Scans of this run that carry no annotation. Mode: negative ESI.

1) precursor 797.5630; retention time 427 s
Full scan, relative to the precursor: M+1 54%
167.152:5 283.265:100 468.443:6 577.898:5 736.275:5 797.560:45

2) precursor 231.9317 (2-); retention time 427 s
84.938:21 85.946:8 99.925:71 100.932:25 113.940:10 115.920:47 116.928:38 127.870:100 128.878:14 128.948:5 129.936:28 137.817:5 141.935:6 142.944:26 143.951:39 144.923:18 147.946:13 157.930:11 159.042:8 159.859:25 160.045:9 168.070:5 173.060:4 175.942:90 176.715:4 181.897:25 183.895:5 186.874:5 186.919:10 186.934:37 187.942:51 191.995:6 204.885:13 218.681:27 218.923:11

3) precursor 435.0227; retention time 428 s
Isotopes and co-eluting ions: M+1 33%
60.924:1 60.928:1 144.071:1 306.995:1 327.009:3 347.011:2 367.018:1 374.992:1 395.004:1 415.023:3 435.023:100

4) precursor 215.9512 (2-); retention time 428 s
125.872:100 126.881:7 157.862:29 170.870:5 172.992:3 219.102:4

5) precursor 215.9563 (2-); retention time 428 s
61.987:2 122.893:2 125.872:100 126.880:9 157.863:29 170.870:4 172.993:3 219.092:4

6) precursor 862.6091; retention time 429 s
60.926:100 213.014:79 239.842:38 245.822:38 468.706:36 701.970:80

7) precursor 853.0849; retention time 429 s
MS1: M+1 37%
60.922:26 60.925:45 277.219:62 301.704:65 640.032:24 701.984:41 702.114:32 853.085:100

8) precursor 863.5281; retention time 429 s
188.891:8 213.015:25 215.874:100 263.175:9 369.419:11 387.026:9 657.232:10

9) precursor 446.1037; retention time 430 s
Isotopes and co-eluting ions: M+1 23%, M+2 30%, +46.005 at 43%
160.842:6 162.839:100 164.835:4 219.018:8 446.103:39

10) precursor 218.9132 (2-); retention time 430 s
60.572:8 61.987:11 125.872:8 127.870:15 129.866:23 132.990:11 142.898:11 154.992:9 158.893:18 159.893:9 160.841:100 161.856:8 170.987:23 174.990:65 175.037:12 178.992:29 184.877:17 190.992:20 198.982:27 198.999:32 201.835:40 201.879:12 202.887:12

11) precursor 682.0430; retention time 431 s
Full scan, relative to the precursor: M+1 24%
60.927:10 81.911:3 128.848:3 143.010:20 160.842:4 172.176:4 213.014:34 229.010:5 453.034:100 650.049:11 682.041:47

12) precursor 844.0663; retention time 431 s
87.102:9 215.867:19 215.892:100 230.072:11 257.229:10 274.125:10 275.202:35 295.235:14 301.217:66 326.929:10 378.098:13 391.431:10

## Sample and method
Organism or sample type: Danio rerio
Acquired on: Thermo Q Exactive HF-X Orbitrap
Run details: genotype: tango2 mutant; material: muscle; time: 4 weeks; method: reversed phase C18, positive/negative switching, lipidomics; chromatography: Reversed phase; ACQUITY UPLC BEH C18 (100 x 2.1mm,1.7um)
Study: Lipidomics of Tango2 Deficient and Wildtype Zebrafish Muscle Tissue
